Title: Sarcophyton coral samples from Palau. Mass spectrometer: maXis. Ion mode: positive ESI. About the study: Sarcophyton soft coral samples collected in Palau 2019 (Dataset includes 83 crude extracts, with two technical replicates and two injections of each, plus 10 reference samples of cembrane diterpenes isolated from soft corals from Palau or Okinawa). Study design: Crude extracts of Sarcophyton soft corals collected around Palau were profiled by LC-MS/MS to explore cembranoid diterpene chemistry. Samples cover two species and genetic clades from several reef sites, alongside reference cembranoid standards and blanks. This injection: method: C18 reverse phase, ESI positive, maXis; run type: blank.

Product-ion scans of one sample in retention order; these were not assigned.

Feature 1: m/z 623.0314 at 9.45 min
mz <- c(623.0316, 540.0034, 477.9845, 558.0134, 393.9619, 475.9896, 455.9828, 413.9693, 415.9654, 331.9420, 541.0063, 351.9500, 289.9300, 457.9769)
rel <- c(100, 85, 30, 29, 19, 18, 17, 14, 11, 10, 9, 8, 8, 6)

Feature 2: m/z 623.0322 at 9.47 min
mz <- c(623.0317, 540.0039, 477.9854, 558.0153, 393.9630, 455.9818, 475.9901, 415.9662, 413.9706, 331.9430, 541.0085, 351.9508, 289.9283, 457.9784)
rel <- c(100, 81, 31, 26, 19, 16, 15, 12, 11, 9, 9, 8, 6, 5)

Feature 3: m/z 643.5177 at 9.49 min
mz <- c(518.4896, 500.4784, 262.2369, 519.4938, 501.4779, 280.2484, 502.4926, 520.5077, 640.4415, 264.2545, 521.5098, 184.8672, 355.0658, 90.9419)
rel <- c(100, 89, 58, 40, 40, 38, 36, 27, 12, 11, 11, 10, 9, 8)

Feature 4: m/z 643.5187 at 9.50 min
mz <- c(518.4894, 500.4779, 262.2370, 519.4932, 501.4801, 280.2487, 520.4974, 502.4907, 640.9410, 263.2400, 264.2505, 640.4537, 162.8788, 284.7960)
rel <- c(100, 88, 58, 49, 38, 35, 28, 25, 20, 18, 17, 8, 7, 7)

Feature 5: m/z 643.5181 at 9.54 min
mz <- c(500.4772, 518.4894, 262.2371, 520.5062, 501.4826, 519.4963, 502.4906, 280.2471, 184.8663, 264.2521, 643.5201, 640.4451, 281.2521, 503.4971)
rel <- c(100, 79, 70, 51, 38, 36, 29, 27, 16, 16, 10, 9, 9, 8)

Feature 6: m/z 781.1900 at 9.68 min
mz <- c(781.1918, 357.0590, 355.0576, 284.9945, 356.0623, 299.0483, 184.0517, 359.0191, 342.7648, 431.0799, 300.0481, 321.3051, 723.5383, 371.0898)
rel <- c(100, 3, 3, 3, 3, 3, 2, 2, 2, 2, 2, 2, 2, 2)

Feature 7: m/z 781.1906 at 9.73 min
mz <- c(781.1899, 226.9320, 184.0493, 431.0796, 723.5278, 321.3174, 149.0211, 342.7642, 284.8008, 186.0536, 158.9350, 360.0196, 779.5001, 373.0826)
rel <- c(100, 10, 8, 5, 5, 5, 4, 4, 4, 4, 4, 4, 4, 3)

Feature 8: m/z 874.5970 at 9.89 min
mz <- c(207.9784, 874.6000, 667.6044, 787.5703, 120.9349, 813.5888, 689.5854, 284.7982, 668.6025, 788.5638, 208.9812, 872.6522, 814.5772, 430.2717)
rel <- c(100, 46, 32, 15, 14, 14, 13, 8, 8, 7, 7, 6, 5, 5)

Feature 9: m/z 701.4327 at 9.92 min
mz <- c(701.4332, 698.9903, 698.4776, 284.7980, 90.9417, 255.1945, 226.9322, 184.8662, 699.4989, 200.9335, 325.2061, 699.5440, 107.9333, 179.1225)
rel <- c(100, 8, 5, 4, 3, 3, 3, 3, 3, 2, 2, 2, 2, 2)

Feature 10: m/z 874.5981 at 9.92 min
mz <- c(207.9779, 874.5934, 667.5995, 668.6037, 787.5670, 689.5866, 690.5967, 813.5851, 208.9815, 788.5692, 429.2731, 226.9326, 146.9562, 120.9363)
rel <- c(100, 28, 20, 12, 11, 10, 9, 8, 7, 7, 6, 6, 5, 5)

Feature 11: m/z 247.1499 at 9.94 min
mz <- c(124.0574, 148.0585, 165.0894, 145.9378, 107.0272, 125.0569, 118.9334, 117.9307, 108.0324, 189.0905)
rel <- c(100, 20, 15, 9, 7, 5, 5, 4, 4, 4)

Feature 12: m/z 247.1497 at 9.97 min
mz <- c(124.0571, 148.0599, 125.0634, 165.0880, 80.9123, 107.0277, 145.9367, 135.9423, 227.2120)
rel <- c(100, 47, 15, 12, 11, 9, 8, 7, 5)
